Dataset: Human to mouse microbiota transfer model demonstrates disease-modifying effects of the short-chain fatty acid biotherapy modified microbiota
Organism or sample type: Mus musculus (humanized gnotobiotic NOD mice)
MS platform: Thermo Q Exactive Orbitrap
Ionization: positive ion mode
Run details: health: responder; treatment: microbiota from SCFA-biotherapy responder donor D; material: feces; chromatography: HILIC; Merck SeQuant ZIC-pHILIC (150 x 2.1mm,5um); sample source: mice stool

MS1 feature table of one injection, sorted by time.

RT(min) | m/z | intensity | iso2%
14.60 | 303.1192 | 2.0e6 | -
14.60 | 427.1827 | 1.9e6 | -
14.60 | 355.1857 | 1.7e6 | -
14.60 | 293.1711 | 1.4e6 | -
14.60 | 386.1479 | 1.2e6 | -
14.62 | 343.1981 | 2.1e6 | -
14.62 | 244.0931 | 2.0e6 | -
14.62 | 218.1138 | 2.0e6 | -
14.62 | 431.1659 | 1.6e6 | -
14.62 | 292.1393 | 1.6e6 | -
14.62 | 280.1031 | 1.2e6 | -
14.62 | 398.1930 | 1.2e6 | -
14.63 | 203.1032 | 5.1e6 | -
14.63 | 256.0817 | 3.9e6 | -
14.63 | 220.1184 | 2.1e6 | -
14.65 | 166.0866 | 1.3e6 | -
14.65 | 244.0801 | 1.3e6 | -
14.67 | 272.1124 | 1.2e6 | -
14.68 | 204.0984 | 5.7e6 | -
14.68 | 448.1942 | 1.8e6 | -
14.68 | 425.2400 | 1.5e6 | -
14.70 | 216.0982 | 2.1e6 | -
14.70 | 303.1381 | 1.8e6 | -
14.70 | 194.1029 | 1.6e6 | -
14.71 | 396.1884 | 1.4e6 | -
14.71 | 373.1603 | 1.4e6 | -
14.73 | 257.1135 | 2.5e6 | -
14.73 | 359.1933 | 1.9e6 | -
14.74 | 211.1080 | 1.9e6 | -
14.74 | 385.1242 | 1.2e6 | -
14.76 | 94.0622 | 3.2e6 | -
14.76 | 219.1343 | 2.3e6 | -
14.77 | 184.5824 | 1.3e6 | -
14.77 | 222.0798 | 1.1e6 | -
14.77 | 612.1104 | 1.1e6 | -
14.79 | 176.0751 | 3.1e6 | -
14.79 | 270.1191 | 2.6e6 | -
14.79 | 215.1142 | 1.2e6 | -
14.80 | 148.0844 | 2.8e6 | -
14.80 | 410.1660 | 2.3e6 | -
14.80 | 314.1352 | 2.1e6 | -
14.80 | 332.1287 | 1.6e6 | -
14.80 | 236.0768 | 1.4e6 | -
14.82 | 267.0980 | 5.3e6 | -
14.82 | 247.0928 | 4.5e6 | -
14.82 | 315.1539 | 2.7e6 | -
14.82 | 529.2630 | 2.3e6 | -
14.82 | 442.1467 | 1.6e6 | -
14.82 | 230.1228 | 1.6e6 | -
14.82 | 343.1492 | 1.3e6 | -
14.83 | 259.1404 | 5.1e6 | -
14.83 | 148.0511 | 4.1e6 | -
14.83 | 298.1764 | 2.9e6 | -
14.83 | 148.0368 | 2.5e6 | -
14.83 | 586.2836 | 2.4e6 | -
14.83 | 337.1608 | 1.9e6 | -
14.83 | 282.1566 | 1.7e6 | -
14.83 | 192.0247 | 1.4e6 | -
14.83 | 292.1149 | 1.2e6 | -
14.83 | 187.0719 | 1.2e6 | -
14.85 | 148.0731 | 4.4e6 | -
14.85 | 148.0399 | 3.2e6 | -
14.85 | 148.0446 | 1.9e6 | -
14.85 | 324.1554 | 1.6e6 | -
14.85 | 368.1567 | 1.3e6 | -
14.85 | 228.1083 | 1.2e6 | -
14.86 | 154.0746 | 4.1e6 | -
14.86 | 282.1082 | 2.8e6 | -
14.86 | 292.0855 | 1.4e6 | -
14.88 | 206.1028 | 5.0e6 | -
14.88 | 274.1400 | 4.8e6 | -
14.88 | 226.0827 | 3.9e6 | -
14.88 | 287.1364 | 3.8e6 | -
14.88 | 228.1431 | 3.3e6 | -
14.88 | 149.0579 | 2.1e6 | -
14.88 | 227.0344 | 1.3e6 | -
14.88 | 120.0446 | 1.2e6 | -
14.88 | 131.0342 | 1.2e6 | -
14.89 | 367.2225 | 2.0e6 | -
14.89 | 273.1290 | 1.4e6 | -
14.89 | 303.0682 | 1.2e6 | -
14.92 | 176.0558 | 4.6e6 | -
14.92 | 170.0427 | 3.2e6 | -
14.92 | 158.0451 | 1.8e6 | -
14.92 | 176.1035 | 1.5e6 | -
14.92 | 455.1177 | 1.4e6 | -
14.92 | 372.1882 | 1.1e6 | -
14.94 | 301.1389 | 4.3e6 | -
14.94 | 316.1873 | 3.3e6 | -
14.94 | 230.0961 | 3.2e6 | -
14.94 | 280.1397 | 2.4e6 | -
14.94 | 351.1764 | 2.0e6 | -
14.94 | 330.0463 | 1.9e6 | -
14.94 | 307.1221 | 1.8e6 | -
14.94 | 148.0366 | 1.2e6 | -
14.95 | 491.1814 | 1.9e6 | -
14.95 | 132.1022 | 1.2e6 | -
14.95 | 304.1873 | 1.1e6 | -
14.95 | 256.1179 | 1.1e6 | -
14.97 | 160.1084 | 4.7e6 | -
